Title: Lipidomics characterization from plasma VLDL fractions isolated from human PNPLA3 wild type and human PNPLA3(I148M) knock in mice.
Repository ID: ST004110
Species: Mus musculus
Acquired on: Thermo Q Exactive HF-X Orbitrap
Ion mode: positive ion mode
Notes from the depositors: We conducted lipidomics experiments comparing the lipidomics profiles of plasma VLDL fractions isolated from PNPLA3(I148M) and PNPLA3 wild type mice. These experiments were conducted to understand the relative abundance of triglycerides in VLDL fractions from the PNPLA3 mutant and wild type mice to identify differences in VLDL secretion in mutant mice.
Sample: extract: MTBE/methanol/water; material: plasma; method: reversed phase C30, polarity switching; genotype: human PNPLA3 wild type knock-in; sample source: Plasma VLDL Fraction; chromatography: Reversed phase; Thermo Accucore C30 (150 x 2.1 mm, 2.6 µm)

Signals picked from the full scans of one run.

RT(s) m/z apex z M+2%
1030 204.1240 1.4e5 - -
1030 212.1758 1.3e5 - -
1030 381.1495 1.3e5 - -
1030 243.0194 1.3e5 - -
1030 275.1168 1.3e5 - -
1030 294.2277 1.1e5 - -
1031 341.1932 2.0e5 - -
1031 307.2490 1.5e5 - -
1031 221.1012 1.3e5 - -
1031 281.2335 1.2e5 - -
1031 283.0700 1.2e5 - -
1032 384.3472 1.8e5 - -
1032 497.4247 1.4e5 - -
1032 489.4782 1.3e5 - -
1032 248.1867 1.3e5 - -
1032 211.1440 1.2e5 - -
1033 549.4847 2.3e5 - -
1033 313.1619 1.6e5 - -
1033 297.2034 1.4e5 - -
1033 240.1899 1.1e5 - -
1033 225.1961 1.1e5 - -
1033 251.1253 1.1e5 - -
1034 787.6670 2.9e5 - -
1034 257.1722 2.0e5 - -
1034 429.3188 1.3e5 - -
1034 577.5141 1.2e5 - -
1034 207.1492 1.2e5 - -
1034 267.1930 1.2e5 - -
1035 242.0348 1.5e5 - -
1035 335.2191 1.3e5 - -
1035 753.6137 1.1e5 - -
1036 788.6728 1.9e5 - -
1036 689.6430 1.3e5 - -
1036 343.2458 1.1e5 - -
1037 245.1720 1.4e5 - -
1037 364.3054 1.4e5 - -
1037 751.6331 1.3e5 - -
1037 343.0450 1.2e5 - -
1037 365.1923 1.0e5 - -
1038 258.1561 1.4e5 - -
1038 801.4946 1.1e5 - -
1038 218.1081 1.0e5 - -
1039 703.5402 1.3e5 - -
1039 373.1833 1.1e5 - -
1040 770.6905 1.5e5 - -
1040 541.4511 1.1e5 - -
1041 235.1914 1.5e5 - -
1041 266.1475 1.4e5 - -
1041 585.4773 1.1e5 - -
1041 281.1599 1.0e5 - -
1042 578.5708 1.8e5 - -
1042 265.1324 1.5e5 - -
1042 661.6617 1.4e5 - -
1042 286.2376 1.3e5 - -
1042 302.2337 1.3e5 - -
1042 333.2398 1.3e5 - -
1042 413.3238 1.1e5 - -
1043 456.4201 2.0e5 - -
1043 331.2092 1.4e5 - -
1043 392.2879 1.3e5 - -
1043 409.1983 1.2e5 - -
1043 263.1494 1.2e5 - -
1044 275.1170 1.3e5 - -
1046 573.9004 1.8e5 - -
1046 277.2020 1.5e5 - -
1046 221.1011 1.5e5 - -
1046 243.0193 1.4e5 - -
1047 549.4835 1.2e5 - -
1048 230.1238 4.1e5 - -
1048 214.0499 2.1e5 - -
1048 732.5474 1.4e5 - -
1048 295.2492 1.3e5 - -
1048 409.2549 1.3e5 - -
1048 390.2979 1.2e5 - -
1048 407.3345 1.1e5 - -
1048 564.5349 2.6e5 - -
1048 420.3319 1.7e5 - -
1048 338.2174 1.6e5 - -
1048 723.5147 1.3e5 - -
1048 341.2299 1.2e5 - -
1048 353.2294 1.1e5 - -
1048 1000.9022 1.1e5 - -
1048 766.7173 1.1e5 - -
1049 615.5808 3.6e5 1 -
1049 593.5987 3.5e5 - -
1049 203.1504 1.4e5 - -
1049 271.1765 1.3e5 - -
1049 790.5896 1.3e5 - -
1050 272.9697 1.3e5 - -
1051 214.1802 1.4e5 - -
1051 360.3236 1.0e5 - -
1052 735.6383 1.9e5 - -
1052 452.3582 1.6e5 - -
1052 315.1226 1.4e5 - -
1052 366.1393 1.3e5 - -
1052 218.1080 1.2e5 - -
1053 287.1465 1.7e5 - -
1053 378.3209 1.2e5 - -
1054 541.4511 1.2e5 - -
1055 277.0693 1.4e5 - -
1055 413.3238 1.1e5 - -
1055 293.1723 1.4e5 - -
1055 320.2560 1.1e5 - -
1055 517.5098 1.1e5 - -
1055 335.2554 1.0e5 - -
1056 792.6717 2.0e5 1 -
1056 1035.3050 1.9e5 - -
1056 740.6405 1.8e5 - -
1056 1008.2910 1.7e5 1 -
1056 432.2806 1.7e5 - -
1056 745.5961 1.6e5 - -
1056 1034.3056 1.6e5 - -
1056 381.3403 1.5e5 - -
1056 339.2140 1.5e5 - -
1056 307.2490 1.4e5 - -
1056 281.2337 1.1e5 - -
1056 213.0047 1.0e5 - -
1057 209.1648 1.3e5 - -
1057 248.1868 1.2e5 - -
1057 286.2375 1.1e5 - -
1058 293.2087 1.4e5 - -
1058 203.1504 1.4e5 - -
1058 222.1713 1.2e5 - -
1058 430.3643 1.0e5 - -
1059 323.1455 1.7e5 - -
1059 251.1253 1.1e5 - -
1060 956.8761 1.7e5 - -
1060 275.1169 1.5e5 - -
1060 263.1866 1.3e5 - -
1060 246.1203 1.3e5 - -
1060 283.0699 1.2e5 - -
1060 302.2337 1.2e5 - -
1060 557.4461 1.1e5 - -
1060 264.1811 1.0e5 - -
1061 919.8808 1.8e5 - -
1062 233.1536 1.2e5 - -
1062 229.1047 1.2e5 - -
1063 716.5525 1.5e5 - -
1063 753.6141 1.4e5 - -
1063 531.5252 1.3e5 - -
1063 279.1576 1.3e5 - -
1063 740.5787 1.2e5 - -
1063 759.6736 1.1e5 - -
1063 262.0503 1.0e5 - -
1063 297.2035 1.8e5 - -
1063 224.9105 1.6e5 - -
1063 333.2398 1.5e5 - -
1063 228.1169 1.5e5 - -
1063 245.1608 1.2e5 - -
1063 294.2279 1.2e5 - -
1064 503.4938 2.1e5 - -
1064 309.1672 1.0e5 - -
1065 987.8460 2.1e5 - -
1065 281.2336 1.3e5 - -
1065 365.1924 1.2e5 - -
1065 325.2597 1.1e5 - -
1066 1071.9399 9.9e4 - -
1067 676.6036 2.6e5 1 -
1067 257.1723 1.8e5 - -
1067 240.1899 1.4e5 - -
1067 271.1765 1.3e5 - -
1067 204.1240 1.3e5 - -
1067 329.1568 1.2e5 - -
1067 207.1492 1.2e5 - -
1068 430.3643 1.3e5 - -
1068 240.1081 1.1e5 - -
1068 223.0700 1.0e5 - -
1069 425.2872 2.5e5 - -
1069 321.2643 1.3e5 - -
1069 576.5151 1.1e5 - -
1070 268.1397 2.0e5 - -
1070 313.1983 1.8e5 - -
1070 408.3323 1.5e5 - -
1070 263.1493 1.3e5 - -
1070 306.0313 1.2e5 - -
1070 337.1605 1.1e5 - -
1070 258.1562 1.1e5 - -
1070 414.2698 1.6e5 - -
1070 562.5755 1.3e5 - -
1070 406.2930 1.3e5 - -
1070 211.1441 1.2e5 - -
1070 254.1692 1.0e5 - -
1071 453.3982 1.6e5 - -
1071 706.5941 1.2e5 - -
1071 212.1758 1.2e5 - -
1072 814.7150 1.2e5 - -
1073 315.1224 1.3e5 - -
1073 378.3211 1.3e5 - -
1073 272.1856 1.1e5 - -
1074 496.3850 1.4e5 - -
1075 228.1457 1.4e5 - -
1075 266.1474 1.4e5 - -
1075 211.0925 1.1e5 - -
1075 353.2297 1.0e5 - -
1076 689.6439 1.5e5 - -
1076 222.1714 1.2e5 - -
1076 541.4506 1.1e5 - -
1076 476.3069 1.1e5 - -
1077 288.9219 1.6e5 - -
1077 620.5992 1.4e5 - -
1077 210.0986 1.0e5 - -
1078 534.5442 2.4e5 - -
1078 1026.9314 2.0e5 - -
1078 265.1324 1.5e5 - -
1078 270.1559 1.2e5 - -
1078 557.4462 1.1e5 - -
1078 759.6736 1.1e5 - -
1078 309.1673 1.1e5 - -
1078 744.5929 1.8e5 - -
1078 717.6142 1.6e5 - -
1078 409.2549 1.3e5 - -
1078 208.0394 1.1e5 - -
1079 313.1619 1.6e5 - -
1079 263.1866 1.6e5 - -
1079 432.2385 1.4e5 - -
1079 263.1492 1.3e5 - -
1079 277.0693 1.3e5 - -
1079 335.2192 1.2e5 - -
1079 648.6304 1.2e5 - -
1080 295.2242 1.4e5 - -
1080 258.1562 1.2e5 - -
1080 275.1464 1.2e5 - -
1080 409.3720 1.1e5 - -
1080 251.2231 1.1e5 - -
1080 746.6607 1.1e5 - -
1080 667.6629 1.0e5 - -
1081 381.3405 1.2e5 - -
1082 339.2142 1.2e5 - -
1082 274.2014 1.2e5 - -
1082 220.9346 1.1e5 - -
1084 390.2979 1.4e5 - -
1084 689.6431 1.3e5 - -
1084 510.4029 1.2e5 - -
1084 341.1117 1.2e5 - -
1084 281.2337 1.1e5 - -
1085 214.1802 1.7e5 - -
1085 255.1450 1.4e5 - -
1085 286.2376 1.4e5 - -
1085 305.0290 1.2e5 - -
1086 240.1899 1.7e5 - -
1086 409.1983 1.3e5 - -
1086 209.1648 1.3e5 - -
1086 341.1570 1.3e5 - -
1086 637.6248 1.2e5 - -
1087 293.2087 1.5e5 - -
1087 240.1530 1.4e5 - -
1087 245.1721 1.2e5 - -
1088 275.1170 1.4e5 - -
1088 258.1560 1.3e5 - -
1088 264.1811 1.0e5 - -
1088 429.3187 2.0e5 - -
1088 204.1239 1.4e5 - -
1088 306.0312 1.3e5 - -
1088 1082.3100 1.2e5 - -
1089 719.6462 3.8e5 1 -
1089 714.6886 2.6e5 - -
1089 291.2537 1.6e5 - -
1089 224.9103 1.4e5 - -
1089 1000.9020 1.2e5 - -
1089 419.3150 1.1e5 - -
1089 240.1080 1.0e5 - -
1091 744.6730 1.9e5 - -
1092 248.1868 1.5e5 - -
1092 353.1931 1.4e5 - -
1092 759.6735 1.4e5 - -
1093 241.2022 2.8e5 - -
1093 392.2878 1.6e5 - -
1093 513.4197 1.6e5 - -
1093 497.4247 1.4e5 - -
1093 294.2278 1.3e5 - -
1093 576.5151 1.1e5 - -
1093 271.1765 1.1e5 - -
1093 1071.9397 1.1e5 - -
1094 740.5786 1.3e5 - -
1094 293.1721 1.2e5 - -
1094 228.1169 1.2e5 - -
1094 275.1465 1.1e5 - -
1095 307.2490 1.7e5 - -
1095 364.3055 1.3e5 - -
1095 203.1503 1.3e5 - -
1095 228.1457 1.2e5 - -
1095 281.1722 1.2e5 - -
1095 432.2383 1.2e5 - -
1095 476.3067 1.2e5 - -
1095 343.2456 1.1e5 - -
1095 320.2557 1.1e5 - -
1095 293.1968 1.1e5 - -
1095 735.6379 2.0e5 - -
1095 272.1856 1.5e5 - -
1095 338.1079 1.5e5 - -
1095 277.2020 1.4e5 - -
1095 278.1600 1.3e5 - -
1096 577.5147 1.5e5 - -
1096 283.0700 1.3e5 - -
1097 251.1252 1.7e5 - -
1097 227.2118 1.5e5 - -
1097 550.5390 1.4e5 - -
1097 265.1323 1.4e5 - -
1097 333.2397 1.4e5 - -
1097 814.7151 1.3e5 - -
1097 277.0692 1.2e5 - -
1097 301.1261 1.1e5 - -
1098 293.2086 1.3e5 - -
1098 381.3404 1.3e5 - -
1098 494.4767 1.1e5 - -
1099 689.6433 1.7e5 - -
1099 815.7030 1.7e5 - -
1099 732.5472 1.2e5 - -
1099 353.2294 1.1e5 - -
1100 414.2698 1.8e5 - -
1100 264.1813 1.3e5 - -
1100 261.2424 1.1e5 - -
1101 282.1173 1.6e5 - -
1101 343.1538 1.4e5 - -
1101 337.1602 1.2e5 - -
1101 327.0084 1.1e5 - -
1101 286.2376 1.0e5 - -
1102 311.1444 1.5e5 - -
1102 230.1751 1.3e5 - -
1102 483.2716 1.2e5 - -
1102 218.1081 1.2e5 - -
1102 279.1440 1.1e5 - -
1103 257.1360 1.5e5 - -
1103 263.1866 1.5e5 - -
1103 360.3236 1.3e5 - -
1103 281.1597 1.2e5 - -
1103 243.0192 1.2e5 - -
1103 221.1759 1.9e5 - -
1103 761.6720 1.5e5 - -
1103 220.9345 1.4e5 - -
1103 274.2014 1.3e5 - -
1103 329.2445 1.3e5 - -
1104 409.1985 1.4e5 - -
1104 338.1080 1.2e5 - -
1105 373.1831 1.2e5 - -
1105 406.2930 1.2e5 - -
1105 270.1558 1.2e5 - -
1105 302.2338 1.1e5 - -
1106 343.2455 1.1e5 - -
1106 364.3052 1.1e5 - -
1107 293.1722 1.5e5 - -
1107 210.0986 1.3e5 - -
1108 1052.9474 1.9e5 - -
1108 233.1537 1.4e5 - -
1109 1026.9315 3.5e5 1 -
1109 1011.9189 2.4e5 1 -
1110 679.6359 4.0e5 - -
1110 429.3189 3.2e5 - -
1110 759.6734 2.7e5 - -
1110 496.3850 2.3e5 - -
1110 243.0193 2.2e5 - -
1110 210.1602 2.1e5 - -
1110 659.5141 2.0e5 - -
1110 665.5994 1.9e5 - -
1110 557.4458 1.8e5 - -
1110 497.4247 1.8e5 - -
1110 703.5398 1.7e5 - -
1110 372.2802 1.7e5 - -
1110 261.1962 1.4e5 - -
1110 329.1570 1.1e5 - -
1112 536.5233 2.6e5 - -
1112 275.1170 2.2e5 - -
1112 606.6021 1.9e5 - -
1112 283.1874 1.6e5 - -
1112 278.2689 1.2e5 - -
1112 662.6644 1.1e5 - -
1113 513.4196 1.6e5 - -
1113 785.6875 1.3e5 - -
1113 645.6660 1.0e5 - -
1114 266.1386 1.1e5 - -
1115 503.4939 1.4e5 - -
1115 281.2335 1.4e5 - -
1116 244.1405 1.7e5 - -
1116 255.1450 1.5e5 - -
1116 517.5097 1.5e5 - -
1116 331.2092 1.4e5 - -
1116 381.3404 1.3e5 - -
1116 203.1504 1.2e5 - -
1116 277.0693 1.2e5 - -
1116 590.6066 1.0e5 - -
1117 212.1757 1.1e5 - -
1118 667.6627 1.1e5 - -
1118 229.1047 1.6e5 - -
1119 1017.8948 1.6e5 - -
1119 814.7145 1.6e5 - -
1119 476.3071 1.5e5 - -
1119 261.2424 1.3e5 - -
1119 378.3210 1.3e5 - -
1119 218.1081 1.0e5 - -
1120 257.1723 1.6e5 - -
1120 634.6335 1.5e5 - -
1120 235.1915 1.2e5 - -
1120 241.0696 1.2e5 - -
1121 230.2479 1.6e5 - -
1121 365.1923 1.5e5 - -
1121 341.1570 1.4e5 - -
1121 220.9346 1.3e5 - -
1121 353.2296 1.0e5 - -
1122 224.1501 1.8e5 - -
1122 406.2928 1.3e5 - -
